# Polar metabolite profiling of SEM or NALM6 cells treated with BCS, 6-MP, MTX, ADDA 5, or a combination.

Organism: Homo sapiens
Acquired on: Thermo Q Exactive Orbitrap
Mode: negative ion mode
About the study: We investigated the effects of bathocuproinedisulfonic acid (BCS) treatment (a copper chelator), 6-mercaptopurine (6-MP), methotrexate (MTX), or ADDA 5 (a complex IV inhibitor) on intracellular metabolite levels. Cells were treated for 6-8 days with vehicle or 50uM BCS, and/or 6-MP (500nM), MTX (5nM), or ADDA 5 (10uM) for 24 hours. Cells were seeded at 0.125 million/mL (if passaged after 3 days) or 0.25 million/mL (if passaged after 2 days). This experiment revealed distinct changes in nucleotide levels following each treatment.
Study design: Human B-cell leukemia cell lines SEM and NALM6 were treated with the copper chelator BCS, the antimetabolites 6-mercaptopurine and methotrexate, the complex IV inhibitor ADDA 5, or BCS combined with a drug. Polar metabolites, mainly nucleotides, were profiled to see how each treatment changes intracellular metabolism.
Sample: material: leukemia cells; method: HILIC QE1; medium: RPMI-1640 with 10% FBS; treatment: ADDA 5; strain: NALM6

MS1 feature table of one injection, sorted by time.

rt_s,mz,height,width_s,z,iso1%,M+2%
902,390.032,1.5e6,8,1,15,4
903,128.035,6.3e6,38,-,-,-
903,135.030,5.4e6,38,-,-,-
903,129.019,3.5e6,10,-,-,-
903,138.020,2.3e6,10,1,7,-
903,167.005,4.0e5,36,-,-,-
904,366.971,1.3e6,9,-,-,-
906,426.955,1.1e6,8,-,-,-
906,322.981,5.2e5,8,-,-,-
907,378.989,3.4e6,8,1,18,2
907,291.009,4.1e5,9,-,-,-
909,103.004,1.1e6,7,-,-,-
911,390.032,8.3e5,4,-,-,-
911,251.016,7.1e5,8,-,-,-
912,381.970,2.3e6,4,-,-,-
912,378.989,7.6e6,10,1,15,4
912,88.004,9.2e5,10,-,-,-
912,117.019,8.5e5,10,-,-,-
912,291.009,7.0e5,4,-,-,-
912,138.986,4.8e5,23,-,-,-
912,95.980,4.2e5,8,-,-,-
914,76.970,6.3e5,8,-,-,-
916,322.981,1.0e6,7,-,-,-
916,244.008,4.9e5,6,1,15,-
916,183.971,4.7e5,16,-,-,-
916,110.991,4.3e5,10,-,-,-
916,167.976,4.0e5,20,-,-,-
917,432.942,5.1e5,7,-,-,-
917,123.999,1.0e6,120,-,-,-
917,155.000,7.3e5,18,-,-,-
917,168.984,6.4e5,23,-,-,-
924,145.014,2.6e6,18,-,-,-
924,426.955,1.6e6,7,-,-,-
924,94.993,4.3e5,7,-,-,-
926,88.988,1.6e6,10,-,-,-
926,80.965,9.9e5,18,-,-,-
926,335.008,6.7e5,15,1,16,-
926,87.009,6.2e5,85,-,-,-
930,145.014,2.3e6,41,-,-,-
944,80.965,8.2e5,10,-,-,-
957,135.030,4.5e6,8,-,-,-
958,88.988,1.2e6,51,-,-,-
958,80.965,8.4e5,10,-,-,-
960,129.020,2.4e6,23,-,-,-
962,389.476,2.4e6,25,2,34,-
962,779.960,1.5e6,28,1,31,23
963,390.474,4.7e5,23,2,36,-
970,127.004,1.3e6,7,-,-,-
981,129.019,2.3e6,7,-,-,-
981,145.014,1.9e6,28,-,-,-
981,127.004,1.3e6,13,-,-,-
988,129.020,2.1e6,8,-,-,-
989,127.004,1.1e6,7,-,-,-
991,80.965,8.7e5,34,-,-,-
993,138.020,1.5e6,43,-,-,-
1001,127.004,1.2e6,51,-,-,-
1003,80.965,9.0e5,30,-,-,-
1004,425.972,2.0e6,20,1,17,8
1004,401.960,1.5e6,19,1,15,10
1004,158.976,6.0e5,20,-,-,-
1007,129.020,2.0e6,8,-,-,-
1007,88.988,1.0e6,13,-,-,-
1030,129.020,2.0e6,11,-,-,-
1030,88.988,1.0e6,8,-,-,-
1032,110.025,6.2e5,28,-,-,-
